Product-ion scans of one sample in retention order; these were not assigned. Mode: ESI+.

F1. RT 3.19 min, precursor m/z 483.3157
483.3156: 100
408.2207: 27
345.2063: 21
410.2191: 13
409.2256: 9
444.2000: 7
446.1959: 6
481.3007: 4
346.2099: 3
372.2441: 3
411.2213: 3
447.1978: 3
445.2007: 2
375.1637: 2
319.0979: 2
448.1898: 1
343.1874: 1
373.2430: 1
393.1902: 1
412.2225: 1
173.1111: 1

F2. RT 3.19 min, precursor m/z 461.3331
392.1859: 100
168.0807: 84
390.1885: 76
185.1087: 55
354.2104: 53
323.2226: 43
136.0511: 42
391.1923: 31
120.0750: 29
406.2027: 29
428.1638: 25
404.2052: 23
356.2078: 23
393.1895: 20
368.2285: 16
394.1862: 14
355.2138: 14
153.0789: 11
169.0837: 11
430.1590: 10
405.2097: 10
324.2235: 10
442.1809: 9
88.0444: 9
102.0626: 8
424.2121: 7
370.2244: 7
426.1663: 7
357.2109: 6
407.2063: 6
186.1118: 6
369.2343: 6
444.1783: 6
427.1688: 6
422.2156: 5
408.2020: 5

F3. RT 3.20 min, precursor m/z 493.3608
113.0323: 100
164.0856: 56
254.1970: 33
381.3040: 29
147.0567: 26
236.1852: 14
316.2178: 13
334.2277: 13
114.0360: 10
342.2331: 9
462.3192: 9
382.3081: 8
100.0830: 7
430.2896: 6
335.2947: 6
363.2905: 6
374.2623: 5
322.2633: 5
350.2609: 5
119.0586: 5
252.1440: 5
255.2003: 4
317.2207: 4
165.0877: 4
343.2378: 3
95.0552: 3
146.0945: 3
148.0606: 3
335.2310: 3
463.3277: 3
121.0749: 3
353.3078: 3
493.3577: 2
161.1117: 2
237.1889: 2
288.2208: 2

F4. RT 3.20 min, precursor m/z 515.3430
388.2391: 100
428.2720: 38
515.3431: 37
389.2418: 24
306.1925: 12
429.2751: 11
396.2446: 8
276.1808: 4
391.2390: 4
390.2437: 3
397.2480: 2
370.2271: 2
307.1928: 2
398.2283: 2
292.1743: 1
430.2816: 1
413.2476: 1

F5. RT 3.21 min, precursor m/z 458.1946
390.1888: 100
392.1857: 56
354.2107: 50
404.2052: 34
120.0754: 27
168.0807: 23
391.1927: 21
406.2027: 18
426.1669: 17
368.2268: 16
428.1640: 16
356.2086: 13
185.1089: 13
136.0512: 12
355.2150: 12
323.2236: 9
393.1900: 9
405.2084: 8
422.2159: 8
88.0449: 8
442.1805: 6
440.1828: 6
458.1947: 5
102.0629: 5
424.2138: 5
427.1704: 4
369.2313: 4
370.2248: 4
394.1828: 3
153.0808: 3
407.2043: 3
142.0627: 2
430.1631: 2
423.2195: 2
357.2124: 2
441.1853: 2

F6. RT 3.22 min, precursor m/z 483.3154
483.3154: 100
408.2207: 79
410.2194: 34
409.2246: 21
345.2067: 20
446.1959: 19
444.1986: 16
372.2418: 8
445.2021: 7
411.2227: 6
375.1645: 6
447.1992: 5
346.2090: 4
319.0974: 3
481.3022: 3
448.1946: 3
373.2465: 3
263.0327: 2
412.2247: 1
343.1898: 1
347.2107: 1

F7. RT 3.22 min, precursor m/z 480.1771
408.2207: 100
444.1987: 32
410.2192: 25
409.2246: 23
446.1966: 17
345.2055: 13
372.2438: 9
445.2021: 7
411.2231: 4
447.1983: 2
448.1954: 2
346.2094: 1
373.2473: 1
414.1671: 1

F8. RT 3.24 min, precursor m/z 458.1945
390.1888: 100
392.1863: 55
354.2102: 54
404.2050: 35
120.0752: 27
391.1919: 23
406.2023: 19
428.1646: 17
426.1666: 16
368.2278: 14
355.2148: 11
356.2092: 10
405.2090: 8
422.2165: 8
393.1902: 8
168.0809: 8
88.0449: 6
458.1939: 6
442.1805: 6
102.0625: 6
440.1836: 6
424.2137: 5
369.2312: 4
427.1712: 4
136.0515: 4
185.1086: 4
394.1836: 4
370.2253: 3
323.2227: 3
407.2064: 3
423.2190: 2
429.1674: 2
430.1614: 2
441.1871: 2
142.0622: 2
357.2119: 1

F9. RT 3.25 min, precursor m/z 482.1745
408.2213: 100
410.2189: 32
444.1984: 28
409.2242: 20
446.1965: 17
372.2420: 7
445.2035: 7
411.2216: 6
345.2050: 5
447.1992: 4
448.1961: 4
373.2469: 2
375.1657: 2
319.0966: 2
263.0347: 1
346.2077: 1

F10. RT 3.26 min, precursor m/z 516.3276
428.2729: 100
516.3273: 86
429.2738: 26
306.1930: 25
388.2393: 24
396.2433: 16
430.2784: 7
389.2407: 6
514.3685: 6
307.1945: 4
397.2472: 4
292.1734: 3
232.1496: 3
391.2381: 3
105.0404: 3
398.2288: 2
426.3180: 2
337.1904: 2
263.1736: 2
145.0404: 2
370.2273: 2
121.0744: 2

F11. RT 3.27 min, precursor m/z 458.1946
390.1887: 100
392.1860: 56
354.2105: 42
404.2046: 30
120.0753: 22
391.1931: 20
428.1637: 18
406.2037: 17
426.1666: 15
368.2262: 14
356.2081: 11
355.2128: 9
405.2094: 9
393.1887: 8
422.2159: 8
442.1810: 6
88.0454: 6
440.1843: 5
458.1952: 5
102.0625: 5
424.2143: 4
168.0802: 4
370.2245: 3
394.1843: 3
427.1704: 3
369.2316: 3
407.2064: 3
429.1667: 2
430.1594: 2
136.0511: 2
408.2012: 2
185.1095: 2
318.2328: 2
423.2209: 1
441.1854: 1
142.0606: 1

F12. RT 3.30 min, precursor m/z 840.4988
397.2993: 100
444.1901: 69
156.0795: 44
571.2936: 41
270.1932: 31
840.4977: 27
398.3026: 26
359.1343: 25
213.1425: 25
445.1934: 19
572.2964: 15
116.0437: 14
243.1555: 13
482.3546: 12
128.0814: 12
598.3303: 9
182.0977: 8
513.2756: 8
725.4319: 7
331.1377: 7
100.0830: 6
360.1378: 6
822.4872: 6
271.1967: 6
182.0434: 5
446.1904: 5
573.2970: 5
157.0831: 4
137.1084: 4
495.2646: 4
483.3577: 4
399.3056: 4
599.3343: 4
726.4363: 3
823.4891: 3
214.1456: 3

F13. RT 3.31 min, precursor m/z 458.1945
390.1896: 100
392.1863: 56
354.2113: 47
404.2054: 38
120.0753: 27
391.1929: 21
406.2028: 19
428.1640: 18
426.1674: 15
368.2272: 14
356.2093: 13
355.2143: 11
168.0805: 11
422.2144: 9
405.2084: 8
393.1887: 7
185.1087: 7
458.1938: 7
88.0450: 7
136.0510: 6
440.1822: 6
102.0623: 6
442.1796: 5
323.2224: 5
424.2137: 4
370.2266: 4
394.1828: 4
427.1710: 3
369.2308: 3
357.2118: 3
407.2049: 2
430.1613: 2
423.2193: 2
121.0780: 2
441.1884: 2
429.1678: 2

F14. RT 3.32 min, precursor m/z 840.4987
397.2997: 100
444.1906: 71
156.0796: 43
571.2941: 42
270.1935: 31
840.4983: 28
359.1343: 27
398.3030: 26
213.1426: 24
445.1941: 19
572.2975: 16
243.1557: 15
116.0437: 13
482.3552: 12
128.0816: 12
598.3314: 9
182.0980: 9
513.2758: 8
331.1382: 7
725.4335: 7
100.0830: 7
360.1375: 6
822.4882: 6
182.0439: 5
271.1968: 5
446.1912: 5
573.2958: 4
495.2648: 4
157.0832: 4
599.3340: 4
726.4365: 4
137.1082: 4
483.3578: 3
399.3060: 3
580.3202: 3
214.1454: 3

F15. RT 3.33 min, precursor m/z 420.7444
100.0831: 100
182.0433: 42
116.0436: 34
331.1375: 31
397.2983: 20
121.0389: 19
359.1340: 19
270.1935: 19
243.1561: 17
137.1078: 16
201.1048: 11
355.2508: 8
332.1418: 7
154.0457: 7
101.0869: 6
150.0679: 6
126.9958: 6
398.3023: 5
360.1365: 4
418.2662: 4
183.0466: 4
271.1970: 4
98.9971: 3
135.0560: 3
276.0941: 3
264.1100: 3
244.1590: 3
70.0327: 2
102.0262: 2
155.1211: 2
138.1107: 2
114.1004: 2
161.0378: 2
336.1922: 2
179.0509: 2
318.1771: 2

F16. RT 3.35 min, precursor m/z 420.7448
100.0830: 100
182.0434: 48
331.1375: 34
116.0437: 34
397.2986: 27
359.1340: 22
270.1930: 20
121.0385: 20
243.1550: 17
137.1079: 17
201.1056: 11
355.2506: 9
332.1411: 9
126.9958: 8
150.0682: 8
101.0864: 7
398.3037: 6
418.2661: 6
154.0460: 6
183.0471: 5
135.0555: 5
276.0926: 4
98.9969: 4
264.1099: 4
360.1365: 4
271.1960: 3
155.1204: 3
244.1590: 3
70.0318: 3
318.1783: 3
95.0558: 3
102.0260: 2
364.2187: 2
242.1019: 2
138.1109: 2
139.0331: 2

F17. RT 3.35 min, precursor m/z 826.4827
444.1902: 100
270.1931: 49
359.1341: 40
445.1932: 29
116.0436: 23
557.2781: 18
331.1376: 12
826.4822: 11
360.1377: 10
271.1966: 9
446.1910: 8
513.2750: 7
598.3298: 6
182.0432: 6
468.3381: 6
558.2805: 6
137.1082: 4
495.2638: 4
580.3203: 3
383.2835: 3
711.4181: 3
361.1326: 3
199.1254: 3
332.1398: 3
599.3340: 2
808.4728: 2
514.2780: 2
469.3428: 2
485.2812: 2
171.1283: 2
559.2798: 2
117.0468: 2
496.2687: 1
155.1218: 1
264.1083: 1
809.4763: 1

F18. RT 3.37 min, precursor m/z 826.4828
444.1904: 100
270.1932: 47
359.1341: 41
445.1934: 29
116.0437: 24
557.2780: 17
331.1378: 12
826.4817: 11
360.1377: 9
271.1963: 8
446.1914: 7
182.0432: 7
513.2757: 7
598.3314: 6
468.3385: 6
558.2812: 5
137.1082: 4
580.3193: 4
495.2640: 4
383.2830: 4
711.4189: 3
361.1346: 3
332.1403: 2
199.1253: 2
514.2795: 2
599.3329: 2
808.4720: 2
485.2803: 2
117.0471: 2
171.1283: 2
469.3435: 2
581.3226: 2
559.2808: 1
389.1465: 1
467.2688: 1
809.4752: 1

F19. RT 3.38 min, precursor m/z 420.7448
100.0832: 100
182.0436: 46
331.1373: 39
116.0435: 30
397.2996: 25
359.1343: 24
121.0388: 23
243.1548: 22
270.1930: 20
137.1075: 18
201.1050: 13
332.1414: 9
150.0683: 9
126.9956: 8
355.2509: 8
418.2650: 7
183.0471: 6
101.0868: 6
398.3024: 6
154.0473: 5
318.1771: 4
360.1379: 4
98.9978: 4
276.0914: 3
135.0555: 3
264.1103: 3
271.1961: 3
102.0628: 3
382.3253: 3
117.0474: 3
244.1593: 2
161.0378: 2
155.1209: 2
336.1891: 2
114.1013: 2
179.0501: 2

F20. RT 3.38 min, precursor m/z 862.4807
862.4807: 100
593.2748: 7
708.3427: 6
709.3442: 3
594.2845: 2
412.1620: 1
710.3416: 1
444.1898: 1
484.1879: 1
530.3468: 1
531.3527: 1
359.1331: 1
595.2780: 1

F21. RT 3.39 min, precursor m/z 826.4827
444.1900: 100
270.1929: 49
359.1338: 44
445.1930: 28
116.0435: 28
557.2770: 17
331.1375: 15
360.1367: 11
826.4808: 10
271.1960: 9
182.0432: 8
513.2751: 8
446.1903: 7
598.3300: 6
558.2802: 6
468.3390: 5
137.1078: 5
495.2646: 4
580.3192: 4
383.2827: 3
332.1414: 3
599.3336: 3
514.2777: 3
711.4164: 3
361.1338: 2
199.1260: 2
485.2802: 2
808.4719: 2
559.2807: 2
155.1205: 2
171.1282: 2
467.2673: 2
389.1460: 2
496.2681: 2
469.3409: 1
121.0384: 1

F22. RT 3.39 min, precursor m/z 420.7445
100.0831: 100
182.0433: 50
116.0436: 40
331.1385: 36
397.2991: 27
121.0381: 25
270.1925: 24
243.1556: 23
359.1345: 23
137.1081: 19
201.1046: 14
382.3236: 11
102.0622: 10
355.2511: 9
154.0466: 7
150.0681: 7
360.1351: 7
126.9952: 7
332.1418: 7
101.0861: 7
398.3014: 6
183.0475: 6
418.3022: 5
120.0754: 4
418.2656: 4
98.9976: 4
264.1095: 4
114.1007: 3
182.0980: 3
271.1957: 3
135.0542: 3
244.1577: 3
276.0919: 3
242.1032: 3
70.0317: 3
318.1787: 3

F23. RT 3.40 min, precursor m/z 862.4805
862.4803: 100
593.2761: 7
708.3417: 6
709.3450: 2
594.2790: 2
444.1871: 1
412.1606: 1
710.3538: 1
595.2847: 1

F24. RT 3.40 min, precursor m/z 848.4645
848.4648: 100
694.3270: 19
695.3302: 7
696.3268: 2
530.3423: 1
597.2767: 1
447.1930: 1
551.2655: 1
446.1909: 1
398.3066: 1
156.0797: 1
448.1932: 1
400.3032: 1
845.4966: 1
340.3485: 1
697.3278: 1
397.3016: 1
361.1313: 1
466.1757: 1
184.0392: 1
399.3029: 1
531.3451: 1
116.0440: 1

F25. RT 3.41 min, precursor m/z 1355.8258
848.4645: 100
849.4677: 50
850.4654: 16
851.4711: 5
862.4790: 3
863.4850: 2
694.3227: 1

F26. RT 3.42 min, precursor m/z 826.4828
444.1903: 100
270.1929: 48
359.1341: 43
445.1936: 27
116.0436: 26
557.2783: 16
331.1382: 14
826.4832: 10
360.1369: 9
182.0435: 8
271.1962: 8
446.1913: 7
513.2758: 7
558.2817: 6
598.3306: 6
468.3392: 6
137.1080: 4
495.2635: 4
580.3196: 4
711.4166: 3
383.2844: 3
599.3317: 3
199.1259: 3
485.2817: 3
361.1349: 3
332.1404: 2
514.2792: 2
808.4741: 2
467.2683: 2
121.0379: 2
171.1283: 2
581.3240: 2
117.0467: 2
559.2795: 2
155.1207: 1
264.1087: 1

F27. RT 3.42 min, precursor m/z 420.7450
100.0831: 100
182.0435: 49
382.3241: 40
331.1371: 36
116.0437: 31
397.2995: 27
359.1346: 23
137.1075: 21
270.1919: 21
121.0384: 20
243.1556: 20
102.0627: 19
201.1047: 14
120.0750: 12
101.0866: 10
332.1410: 8
355.2494: 8
150.0682: 7
383.3298: 7
154.0466: 7
126.9955: 6
350.2958: 6
183.0474: 5
360.1370: 5
418.3060: 5
135.0551: 4
398.3024: 4
271.1970: 4
179.0502: 4
276.0919: 4
155.1197: 3
138.1108: 3
102.0266: 3
114.1007: 3
391.1967: 3
264.1097: 3

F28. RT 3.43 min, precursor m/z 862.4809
862.4803: 100
708.3439: 7
593.2769: 7
709.3477: 3
594.2797: 2
412.1621: 1
444.1888: 1
484.1848: 1
595.2792: 1
710.3447: 1
466.1763: 1
359.1357: 1
571.2938: 1

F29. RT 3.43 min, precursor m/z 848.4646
848.4648: 100
694.3275: 21
695.3314: 8
696.3270: 2
597.2712: 1
551.2670: 1
399.3052: 1
336.1780: 1
579.2653: 1
398.2981: 1
697.3381: 1

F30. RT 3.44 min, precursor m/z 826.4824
444.1900: 100
270.1929: 46
359.1339: 43
116.0437: 27
445.1933: 27
557.2775: 16
331.1379: 14
826.4827: 10
360.1369: 9
271.1963: 8
182.0435: 8
513.2759: 7
446.1911: 7
558.2812: 6
468.3397: 5
598.3312: 5
137.1084: 5
495.2650: 4
580.3204: 4
383.2834: 3
332.1418: 3
361.1326: 3
711.4178: 3
599.3346: 2
199.1256: 2
485.2796: 2
514.2789: 2
808.4678: 2
121.0390: 2
155.1207: 2
117.0468: 2
469.3422: 2
389.1449: 2
581.3223: 1
559.2800: 1
712.4189: 1

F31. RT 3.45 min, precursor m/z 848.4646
848.4649: 100
694.3276: 21
695.3297: 7
696.3309: 2
597.2672: 1
551.2657: 1
697.3336: 1
598.2773: 1
579.2537: 1

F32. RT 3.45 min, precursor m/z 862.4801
862.4799: 100
593.2779: 9
708.3410: 6
594.2818: 4
709.3499: 3
444.1908: 2
412.1653: 1
466.1767: 1
710.3415: 1
595.2709: 1
462.1964: 1
589.3025: 1
860.4691: 1

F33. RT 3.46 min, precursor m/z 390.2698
322.2638: 100
358.2414: 70
336.2801: 36
120.0751: 24
372.2588: 22
323.2670: 21
360.2399: 20
359.2462: 14
337.2828: 8
373.2622: 6
374.2577: 5
148.9997: 5
88.0449: 5
390.2709: 5
354.2904: 4
142.0627: 4
102.0615: 3
130.0594: 3
361.2413: 2
129.0511: 2
121.0757: 2
324.2674: 1
70.0309: 1
98.0301: 1
299.0450: 1
156.0811: 1
225.0268: 1
144.0793: 1
105.0425: 1

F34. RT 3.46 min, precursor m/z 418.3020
382.3239: 100
102.0628: 75
120.0754: 48
350.2975: 34
100.0833: 31
383.3251: 26
182.0434: 22
121.0383: 19
331.1372: 17
364.3172: 11
116.0443: 10
88.0440: 10
105.0417: 10
359.1318: 9
126.9951: 8
114.0999: 8
154.0466: 7
98.9969: 7
201.1060: 7
137.1093: 6
351.2890: 6
270.1938: 5
243.1575: 5
384.3269: 5
365.3218: 4
297.2669: 4
283.2502: 4
70.0321: 4
97.0714: 4
103.0690: 3
81.0365: 3
397.2984: 3
135.0545: 3
117.0452: 3
313.1491: 3
150.0662: 3

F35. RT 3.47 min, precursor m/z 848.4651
848.4650: 100
694.3248: 24
695.3287: 9
696.3282: 3
597.2725: 2
551.2659: 1
598.2722: 1
198.0386: 1
171.9879: 1
697.3283: 1

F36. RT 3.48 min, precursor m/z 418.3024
382.3242: 100
102.0627: 52
120.0751: 32
350.2963: 28
100.0835: 23
383.3250: 22
182.0433: 12
351.2840: 11
105.0411: 10
331.1364: 8
364.3124: 8
88.0450: 8
418.3031: 7
137.1082: 7
116.0447: 7
224.0906: 6
126.9962: 5
103.0665: 5
154.0453: 5
71.0165: 5
297.2648: 4
384.3271: 4
313.1481: 4
121.0391: 4
121.0773: 3
114.1018: 3
109.0724: 3
98.9960: 3
91.0250: 3
283.2462: 3
119.0583: 3
386.2766: 3
397.3033: 3
391.2011: 3
70.0291: 3
107.0576: 3

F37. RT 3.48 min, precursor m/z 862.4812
862.4796: 100
708.3447: 8
593.2715: 8
709.3513: 3
594.2821: 3
761.4458: 1
444.1932: 1
412.1702: 1
859.5211: 1
462.2021: 1
484.1823: 1
860.4753: 1
359.1387: 1
589.3146: 1
353.1198: 1
397.3076: 1
463.2151: 1
711.3348: 1
235.1302: 1
128.0801: 1
376.2800: 1
595.2812: 1

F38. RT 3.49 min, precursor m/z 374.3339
148.0890: 100
105.0415: 60
149.0915: 10
372.2584: 4
106.0450: 3
103.0261: 3
117.0419: 3
336.2809: 2
130.9769: 1

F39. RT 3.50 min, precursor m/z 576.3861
576.3861: 100
428.2720: 34
544.3591: 27
460.2985: 15
429.2746: 11
545.3644: 9
306.1931: 8
461.3015: 5
416.3075: 4
348.2051: 3
400.2748: 3
307.1985: 2
546.3647: 2
430.2733: 1
462.3029: 1
258.1704: 1
417.3117: 1
401.2842: 1
349.2110: 1
252.1814: 1
410.2567: 1

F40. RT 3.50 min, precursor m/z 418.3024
382.3236: 100
102.0624: 63
120.0760: 41
350.2949: 34
383.3258: 22
105.0405: 21
100.0828: 19
322.2994: 13
182.0440: 12
313.1484: 12
283.2527: 11
364.3126: 11
88.0444: 11
418.3064: 11
224.0918: 10
342.1760: 9
114.1007: 7
71.0159: 7
351.2861: 7
70.0309: 7
386.2683: 7
121.0389: 6
156.0773: 6
384.3295: 6
116.0426: 5
121.0792: 5
109.0731: 5
95.0548: 5
154.0416: 5
129.0416: 5
201.1066: 4
107.0581: 4
331.1429: 4
222.0753: 4
148.0033: 4
365.3161: 4

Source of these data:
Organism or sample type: Moorena bouillonii
Acquired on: impact HD
Setting: Guam
Shrimp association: shrimp
Extract: dichloromethane-methanol (2:1)
Latitude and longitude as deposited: 13.27 N, 144.66 E
Material: cyanobacterial biomass
Project: Moorena bouillonii extracts
